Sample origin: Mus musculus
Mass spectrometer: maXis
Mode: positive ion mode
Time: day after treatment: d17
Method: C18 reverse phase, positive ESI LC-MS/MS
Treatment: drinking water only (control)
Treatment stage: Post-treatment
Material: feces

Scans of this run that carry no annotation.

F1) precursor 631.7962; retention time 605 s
>70% at m/z 389.2708 409.2824 424.2881 424.7867 431.2952 453.3063.
30-70% at m/z 175.1384 233.1858 351.2427 361.2351 366.2490 380.2592 395.2649 419.2778 431.7940 433.3007 438.3061 447.3106 467.3355 477.3229 482.3338 482.8348 491.3369 505.3556 511.3546 535.3694 540.3757 603.4279.

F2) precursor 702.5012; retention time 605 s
>70% at m/z 702.5019.
<10% at m/z 115.0839 117.0958 133.0914 157.1098 175.1394 186.1302 319.1883 331.2285 371.2587 389.2682 409.2817 432.2866 432.7926 447.3126 461.3115 490.3278 490.8325 491.3352 505.3555 519.3470 519.8578 563.4042 577.8989 621.4444 679.4880 699.5001.

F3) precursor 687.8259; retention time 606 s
>70% at m/z 687.8250.
<10% at m/z 115.0806 117.0954 175.1389 233.1865 313.2059 333.2044 361.2388 371.2573 373.7502 389.2651 410.2777 410.7694 438.3027 439.2990 447.3133 491.3427 497.3375 505.3542 549.3822 563.3972 579.3926 584.4144 623.4326 639.4536 679.4872.

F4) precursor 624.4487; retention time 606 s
>70% at m/z 624.4489.
10-30% at m/z 622.0535.
<10% at m/z 108.0921 115.0793 117.0948 255.1685 317.2137 331.2229 371.2559 373.2521 375.2552 380.2654 389.2615 393.9872 431.2988 433.2942 447.3128 460.3234 460.8276 467.3259 491.3473 505.3562 540.0298 549.3797 563.3976 605.4271 621.4486.

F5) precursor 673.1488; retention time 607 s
>70% at m/z 673.1484.
<10% at m/z 115.0777 117.0945 137.1098 233.1824 277.2106 361.2317 375.2476 389.2693 405.2630 417.2788 438.3068 446.3029 446.8027 447.3116 467.3161 475.3215 475.8269 477.3222 505.3587 563.3972 621.4404 624.4447 625.1127 638.4365 651.4600 671.4595.

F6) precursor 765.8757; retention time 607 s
>70% at m/z 765.8760.
<10% at m/z 151.0945 157.1287 166.0972 177.1207 345.2233 366.2469 395.2638 397.2527 424.2859 446.2976 447.2991 454.2935 468.8221 483.3232 504.3387 512.3508 535.3751 563.3963 679.4857 681.4698 687.4880 687.8164 711.4852 711.8259 716.8333 717.1790 751.1914.

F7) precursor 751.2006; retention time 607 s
>70% at m/z 751.1999.
<10% at m/z 117.0954 165.1082 177.1229 352.2261 374.2408 405.2622 410.2738 424.7858 439.2964 439.7956 447.3066 468.3138 475.3230 477.3242 489.3398 563.3789 593.4088 696.8213 697.1587 702.1664 702.5056 702.8299 703.1598 709.5010 710.5052 731.8480 748.5396.

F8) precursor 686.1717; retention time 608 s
>70% at m/z 389.2668 447.3099 449.2873 505.3560 682.8123 683.4807.
30-70% at m/z 117.0979 133.0904 175.1396 333.2026 352.2270 381.2609 391.2450 409.2857 410.2745 438.3050 439.2962 439.7917 448.3143 467.3291 468.3159 497.3365 526.3676 621.4431 679.4869 681.4697 682.4763 683.1426.

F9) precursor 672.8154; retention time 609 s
>70% at m/z 672.8149.
<10% at m/z 99.0837 115.0813 117.0970 371.2607 380.2639 388.2626 389.2697 402.2730 405.2644 409.7888 417.2789 417.7879 433.2932 438.3065 446.3015 447.3137 463.3074 475.8308 496.3521 505.3585 563.4017 579.3930 621.4495 624.7799 637.4435.

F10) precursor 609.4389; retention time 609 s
>70% at m/z 609.4379.
<10% at m/z 108.0899 115.0791 117.0947 175.1375 313.2104 331.2249 351.2386 371.2567 372.2595 380.2618 380.7626 389.2704 390.2730 429.3026 438.3032 438.8035 447.3100 448.3167 496.3581 505.3588 563.3997 564.3983.

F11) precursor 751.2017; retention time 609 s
>70% at m/z 751.2002.
<10% at m/z 115.0815 117.0947 133.0908 144.0855 157.1317 233.1850 361.2394 380.2580 388.2617 409.2824 431.2962 453.3097 475.3243 482.3365 579.3885 591.4186 672.8134 697.4642 702.1664 702.5041 702.8355 704.1550 708.4914 749.5387.

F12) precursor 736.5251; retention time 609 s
>70% at m/z 736.5255.
<10% at m/z 117.0945 133.0935 177.1233 233.1831 274.1833 391.2417 405.2632 410.2805 424.2887 435.2754 446.3064 446.7924 482.8412 504.8584 526.8609 579.3945 637.4446 673.1508 682.4734 687.4930 687.8240 688.1583 688.4958 695.4821 696.4921 709.4941 716.8395.

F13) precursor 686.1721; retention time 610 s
>70% at m/z 410.2730 438.3064 439.2993 447.3146 505.3531 682.8134 683.1475.
30-70% at m/z 115.0800 117.0956 177.1204 351.2367 380.2631 381.2517 389.2672 409.2856 439.7938 467.3317 468.8134 497.3426 526.3622 563.4037 621.4409 623.4223 665.4662 679.4858 681.4717 682.4802 683.4778.

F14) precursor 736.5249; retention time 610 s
>70% at m/z 736.5252.
<10% at m/z 99.0845 117.0956 133.0918 338.2184 361.2323 388.2571 395.2656 396.2585 438.3066 439.2993 447.3074 453.3075 467.3187 475.3260 497.3368 504.8502 512.3478 555.3880 672.8112 673.4853 681.4664 687.4938 687.8244 688.1542 688.4984 709.5005 733.5045.

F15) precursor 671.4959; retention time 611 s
>70% at m/z 389.2663 409.2840 447.3122 463.3072 505.3532 563.3992 621.4473.
30-70% at m/z 117.0976 347.2174 388.2595 388.7630 405.2649 417.2811 417.7808 438.3069 446.3042 467.3317 475.3251 504.3440 533.3710 624.1116 637.4410 668.4789.

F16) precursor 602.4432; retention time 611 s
>70% at m/z 389.2658 447.3136.
30-70% at m/z 117.0958 331.2249 351.2410 380.2624 409.2849 438.3057 467.3257 505.3549 563.3996.
10-30% at m/z 157.1109 175.1410 186.1328 233.1861 313.2140 350.2298 351.7401 371.2545 380.7611 387.2565 409.7857 429.2999 438.8072 448.3153 467.8293 468.3299 554.3843.

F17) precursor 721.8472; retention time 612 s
>70% at m/z 721.8483.
<10% at m/z 99.0851 115.0798 117.0954 133.0895 361.2365 388.7680 405.2617 410.2676 424.2975 446.3032 453.3046 461.3099 468.3156 482.3306 504.3518 505.3592 521.3460 562.3964 579.3881 651.4462 667.4500 672.8107 673.1486 673.4799 673.8082 695.4788 709.5007.

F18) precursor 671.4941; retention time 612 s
>70% at m/z 389.2671 447.3128 563.4014.
30-70% at m/z 117.0949 133.0920 175.1397 313.2123 371.2534 380.2586 388.2584 409.7833 429.2980 446.3021 446.8105 448.3148 467.3293 475.3226 476.3253 503.3377 504.3470 504.8524 505.3559 549.3917 562.3894 621.4427 667.8055 668.1325 668.4692.

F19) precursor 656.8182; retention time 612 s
>70% at m/z 447.3129.
30-70% at m/z 99.0850 117.0959 351.2413 361.2357 389.2695 395.2725 419.2839 424.2872 424.7979 433.3002 438.3004 453.3113 477.3254 482.3317 496.3465 505.3503 511.3535 518.3675 535.3714 540.3777 554.8892 563.4000 569.4022 593.4212 609.7719 621.4466 651.4538.

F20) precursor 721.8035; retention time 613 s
>70% at m/z 721.8040.
<10% at m/z 108.0841 117.0879 133.0838 255.1537 371.2346 374.2219 395.2410 417.2558 419.2516 424.2561 447.2831 449.2564 453.7857 460.2839 461.2786 475.2944 482.3037 490.3006 491.3024 504.3105 526.3344 621.4165 673.1066 673.4405 673.7736 679.4504 709.4578.

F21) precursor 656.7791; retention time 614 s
>70% at m/z 419.2528 447.2833 453.2802 505.3279.
30-70% at m/z 117.0890 351.2174 361.2110 380.7387 389.2440 390.2464 395.2488 409.2579 424.2639 424.7665 438.2783 482.3032 491.3049 506.3289 511.3213 554.3588 563.3669 593.3734 607.3834 609.4063 621.4057 651.4142 653.1615 653.4195.

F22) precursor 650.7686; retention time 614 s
>70% at m/z 409.2583 424.2632 438.2771 447.2816 477.2905.
30-70% at m/z 117.0873 175.1302 313.1957 351.2197 357.2148 361.2108 366.2235 366.7257 373.2296 380.2360 380.7391 389.2458 395.2431 419.2533 431.2666 433.2676 453.2818 460.2926 482.3065 482.8036 496.3153 505.3230 511.3235.

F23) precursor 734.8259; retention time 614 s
>70% at m/z 731.4663 731.8027.
30-70% at m/z 117.0891 177.1086 363.1940 380.2402 396.2319 425.2488 433.2643 438.2779 447.2838 454.2730 467.2939 483.2888 505.3250 731.1355 732.1414.
10-30% at m/z 202.1109 305.1508 367.7143 389.2395 431.7657 512.3135 525.3412 563.3625 621.4065 658.0954 679.4467.

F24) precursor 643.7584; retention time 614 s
>70% at m/z 643.7556.
<10% at m/z 108.0844 115.0708 117.0891 175.1280 186.1222 233.1688 313.1927 331.1996 351.2205 371.2361 375.2262 389.2408 409.7593 431.2664 431.7736 433.2635 438.7783 447.2836 477.2863 487.3141 491.3056 505.3200 506.3248 525.3403 563.3601 607.3905 621.4058.

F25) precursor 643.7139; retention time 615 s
>70% at m/z 643.7124.
<10% at m/z 99.0706 117.0807 361.1899 380.2142 389.2161 402.2251 409.2315 429.2540 431.2431 432.2379 433.2363 438.2474 445.2435 447.2552 460.2598 460.7719 467.7628 489.2752 491.2814 505.2932 549.3181 563.3275 603.8463 621.3710 641.8700 642.1239.

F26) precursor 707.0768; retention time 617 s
>70% at m/z 707.0762.
<10% at m/z 117.0798 177.0960 247.8084 333.1539 381.2021 389.2162 391.1960 410.2209 417.2273 438.2439 446.2395 447.2502 453.2498 467.2677 468.2553 496.2702 504.7762 505.2867 621.3568 658.3839 658.7173 659.0441 679.3953 695.3886.

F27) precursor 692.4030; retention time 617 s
>70% at m/z 692.4022.
<10% at m/z 99.0714 108.0738 117.0802 172.1003 175.1173 197.0986 313.1688 359.1864 389.2106 391.1889 405.2063 431.2469 446.2452 447.2569 448.2516 467.2670 489.2644 496.2766 562.3177 563.3227 591.3251 643.3788 643.7053 644.0416 644.3752 675.6323 679.3867.

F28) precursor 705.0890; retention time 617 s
>70% at m/z 439.2358 701.7311 702.0686.
30-70% at m/z 117.0790 186.1074 380.2114 389.2153 391.1977 410.2158 424.2313 429.2399 431.2403 438.2418 447.2494 467.2606 468.2521 497.2700 505.2843 526.7922 555.3171 563.3222 621.3600 658.0453 658.3786 679.3951 701.3988 702.3986 702.7368.

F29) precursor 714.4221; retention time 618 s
>70% at m/z 692.0643 692.7399.
30-70% at m/z 133.0738 151.0714 177.0974 186.1085 313.1703 345.1739 374.1945 377.1797 380.2076 381.1990 389.2138 409.2264 431.2307 432.2308 438.2445 447.2481 461.2485 490.2626 493.2515 548.3024 577.3186 658.0446 658.3762 679.3932 692.3968 712.3994.

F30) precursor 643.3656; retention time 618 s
>70% at m/z 643.3665.
<10% at m/z 117.0790 233.1497 313.1616 331.1740 371.1992 375.1937 389.2061 402.2144 409.2243 433.2289 438.2460 438.7409 447.2458 460.2515 489.2666 491.2652 505.2790 563.3184 607.3343 621.3525 641.8496.
